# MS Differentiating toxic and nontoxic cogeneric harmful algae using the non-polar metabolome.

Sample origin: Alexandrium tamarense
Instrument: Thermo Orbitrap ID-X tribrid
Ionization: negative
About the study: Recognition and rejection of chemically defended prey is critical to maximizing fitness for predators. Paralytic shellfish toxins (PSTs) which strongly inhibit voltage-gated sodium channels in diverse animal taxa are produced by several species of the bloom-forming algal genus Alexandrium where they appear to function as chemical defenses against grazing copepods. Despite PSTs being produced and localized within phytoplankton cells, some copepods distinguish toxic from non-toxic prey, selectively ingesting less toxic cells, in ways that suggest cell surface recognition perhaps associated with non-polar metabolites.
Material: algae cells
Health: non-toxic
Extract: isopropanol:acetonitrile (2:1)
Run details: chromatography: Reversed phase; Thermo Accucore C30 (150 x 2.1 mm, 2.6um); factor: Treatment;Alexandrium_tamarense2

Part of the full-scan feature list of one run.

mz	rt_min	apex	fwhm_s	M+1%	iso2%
1527.943	3.17	9.3e5	3	86	48
665.572	3.17	7.4e5	8	-	-
831.455	3.17	6.0e5	4	41	-
619.530	3.17	5.8e5	4	36	-
652.560	3.17	5.7e5	10	33	-
766.547	3.17	4.9e5	4	57	-
621.510	3.17	4.5e5	3	-	-
605.515	3.17	4.3e5	4	41	-
607.567	3.17	4.2e5	6	61	-
728.459	3.17	4.0e5	4	-	-
777.625	3.17	3.0e5	4	-	-
719.620	3.17	2.8e5	4	44	-
661.578	3.17	2.8e5	5	-	-
849.683	3.17	2.3e5	8	-	-
495.370	3.17	2.3e5	3	-	-
647.525	3.17	2.3e5	4	-	-
664.560	3.17	2.1e5	9	-	-
681.604	3.17	1.9e5	11	-	-
689.572	3.17	1.8e5	10	-	-
483.406	3.17	1.8e5	3	-	-
661.541	3.17	1.7e5	10	-	-
1583.981	3.17	1.7e5	2	-	-
549.454	3.17	1.7e5	8	-	-
893.673	3.17	1.6e5	7	-	-
493.427	3.18	1.1e6	4	34	-
693.418	3.18	1.1e6	3	45	-
481.427	3.18	9.7e5	4	-	-
411.384	3.18	8.9e5	4	23	-
549.490	3.18	8.4e5	8	-	-
693.567	3.18	8.0e5	5	40	-
551.469	3.18	7.6e5	4	-	-
649.541	3.18	7.4e5	4	-	-
641.478	3.18	7.1e5	3	48	-
686.477	3.18	6.6e5	4	55	30
691.588	3.18	6.0e5	4	-	-
677.572	3.18	5.2e5	11	-	-
638.544	3.18	5.1e5	3	-	-
741.495	3.18	4.9e5	4	56	-
679.588	3.18	4.8e5	4	68	-
591.499	3.18	4.7e5	5	44	-
622.549	3.18	4.1e5	3	-	-
767.469	3.18	4.1e5	4	-	-
751.646	3.18	3.0e5	2	-	-
675.557	3.18	2.5e5	5	42	-
805.657	3.18	2.5e5	9	-	-
692.421	3.18	2.4e5	3	-	-
766.628	3.18	2.4e5	3	-	-
766.592	3.18	2.4e5	6	-	-
722.566	3.18	2.3e5	3	-	-
195.811	3.18	2.2e5	3	-	-
696.586	3.18	2.0e5	7	-	-
769.465	3.18	2.0e5	4	-	-
835.631	3.18	1.9e5	4	-	-
540.509	3.18	1.9e5	3	-	-
747.578	3.18	1.8e5	3	-	-
787.468	3.18	1.8e5	4	-	-
695.510	3.18	1.7e5	2	-	-
849.646	3.18	1.7e5	7	-	-
1535.981	3.19	8.5e5	3	94	40
664.479	3.19	7.1e5	4	41	-
665.463	3.19	6.7e5	4	46	-
423.385	3.19	6.7e5	3	23	-
511.438	3.19	6.1e5	4	-	-
197.808	3.19	4.0e5	3	-	-
955.565	3.19	3.7e5	3	57	-
636.529	3.19	2.8e5	6	-	-
733.574	3.19	2.7e5	3	-	-
170.833	3.19	2.7e5	3	-	-
914.579	3.19	2.7e5	4	57	-
425.400	3.19	2.6e5	5	-	-
564.507	3.19	2.6e5	3	-	-
591.535	3.19	2.2e5	5	-	-
485.433	3.19	2.1e5	3	-	-
479.411	3.19	1.2e6	6	28	-
711.505	3.19	6.7e5	4	48	-
666.495	3.19	6.7e5	4	40	-
981.580	3.19	6.2e5	4	59	25
600.430	3.19	4.9e5	3	26	-
1143.633	3.19	4.2e5	3	63	-
840.568	3.19	4.1e5	7	-	-
650.500	3.19	3.2e5	4	-	-
789.483	3.19	2.2e5	4	-	-
674.472	3.19	1.8e5	12	-	-
809.479	3.19	1.7e5	2	-	-
877.216	3.20	6.6e5	4	77	42
885.499	3.20	4.0e5	3	65	-
807.483	3.20	4.0e5	3	-	-
1635.065	3.21	4.1e5	3	94	57
1689.110	3.22	5.5e5	3	130	65
772.558	3.22	2.2e5	5	-	-
906.567	3.23	4.6e5	4	71	31
1915.200	3.23	4.5e5	3	111	87
788.486	3.23	1.8e5	4	-	-
1065.271	3.23	1.7e5	3	-	-
837.516	3.24	6.8e5	4	61	16
459.327	3.24	5.7e5	4	40	-
984.583	3.24	5.4e5	4	72	21
931.688	3.24	3.4e5	4	57	-
828.548	3.25	3.4e5	3	52	-
931.564	3.25	3.3e5	4	50	-
731.558	3.25	3.2e5	4	56	-
505.333	3.25	3.0e5	3	32	-
1688.162	3.27	8.5e5	4	127	72
740.532	3.27	2.3e5	7	59	-
662.464	3.27	1.8e5	4	-	-
791.487	3.28	9.2e5	6	53	15
691.456	3.28	8.2e5	5	40	-
637.577	3.28	3.9e5	12	-	-
818.496	3.28	3.4e5	3	41	-
935.514	3.28	3.0e5	5	-	-
754.475	3.28	2.3e5	6	-	-
575.504	3.29	4.6e5	8	54	-
839.498	3.30	8.6e5	6	54	-
1639.093	3.30	5.4e5	3	123	70
743.511	3.30	4.5e5	4	65	-
673.468	3.30	3.3e5	3	-	-
679.588	3.30	9.7e5	12	44	10
650.500	3.30	8.5e5	4	42	-
1422.992	3.30	6.0e5	4	102	49
753.471	3.30	4.6e5	8	-	-
806.535	3.30	3.3e5	5	82	-
496.446	3.30	2.7e5	10	-	-
821.651	3.30	2.3e5	17	74	-
857.498	3.30	2.1e5	3	-	-
665.609	3.30	2.0e5	9	-	-
790.548	3.30	1.7e5	5	-	-
651.426	3.31	1.1e6	3	43	-
716.532	3.31	7.7e5	4	46	-
707.583	3.31	6.5e5	14	58	-
884.551	3.31	5.7e5	6	55	-
691.588	3.31	4.9e5	12	49	-
765.625	3.31	3.9e5	11	-	-
633.546	3.31	3.6e5	7	44	-
737.594	3.31	3.5e5	12	-	-
681.567	3.31	3.5e5	12	-	-
737.630	3.31	3.4e5	12	50	-
623.561	3.31	3.3e5	9	44	-
751.646	3.31	3.2e5	6	38	-
666.576	3.31	3.1e5	9	-	-
760.558	3.31	3.0e5	5	50	-
793.657	3.31	2.9e5	9	52	-
791.641	3.31	2.7e5	14	46	-
607.494	3.31	2.6e5	10	47	-
606.554	3.31	2.5e5	8	-	-
747.614	3.31	2.5e5	16	39	-
723.614	3.31	2.4e5	13	-	-
723.484	3.31	2.3e5	4	-	-
688.461	3.31	2.3e5	3	-	-
745.467	3.31	2.3e5	6	-	-
651.593	3.31	2.2e5	10	45	-
647.562	3.31	2.1e5	17	-	-
649.468	3.31	2.1e5	6	59	-
1257.856	3.31	2.0e5	2	-	-
705.472	3.31	1.8e5	4	-	-
750.597	3.31	1.8e5	10	-	-
718.511	3.32	1.2e6	5	41	12
789.483	3.32	1.1e6	4	47	-
563.504	3.32	9.4e5	8	37	-
779.487	3.32	5.1e5	4	60	-
691.479	3.32	5.0e5	12	-	-
694.437	3.32	4.4e5	4	-	-
709.599	3.32	4.2e5	13	60	-
831.538	3.32	4.2e5	4	50	-
689.464	3.32	3.6e5	3	-	-
695.583	3.32	3.5e5	13	-	-
663.593	3.32	3.5e5	12	50	-
777.625	3.32	2.5e5	8	-	-
650.544	3.32	2.3e5	14	-	-
823.667	3.32	2.3e5	9	-	-
777.662	3.32	2.1e5	8	-	-
512.441	3.32	2.0e5	7	-	-
819.636	3.32	1.8e5	8	-	-
651.557	3.33	1.3e6	12	-	-
680.511	3.33	1.2e6	4	46	-
637.541	3.33	1.0e6	12	42	-
495.443	3.33	7.1e5	6	-	-
789.495	3.33	6.8e5	5	65	-
639.557	3.33	5.5e5	8	37	-
580.502	3.33	5.5e5	8	-	-
551.506	3.33	5.3e5	12	54	-
813.480	3.33	5.0e5	5	-	-
751.609	3.33	4.2e5	8	48	-
735.615	3.33	3.8e5	12	62	-
985.519	3.33	3.7e5	6	78	-
749.630	3.33	3.7e5	14	57	-
729.471	3.33	3.6e5	3	-	-
355.321	3.33	2.9e5	3	-	-
678.576	3.33	2.8e5	14	-	-
563.468	3.33	2.5e5	5	-	-
999.534	3.33	2.3e5	5	75	-
675.593	3.33	2.2e5	5	-	-
807.673	3.33	2.0e5	13	-	-
682.526	3.33	2.0e5	5	-	-
638.581	3.33	2.0e5	13	-	-
710.560	3.33	1.9e5	9	-	-
761.630	3.33	1.6e5	19	-	-
679.515	3.33	1.6e5	6	-	-
821.553	3.34	7.9e5	4	58	-
653.572	3.34	4.9e5	9	45	-
605.551	3.34	4.9e5	8	-	-
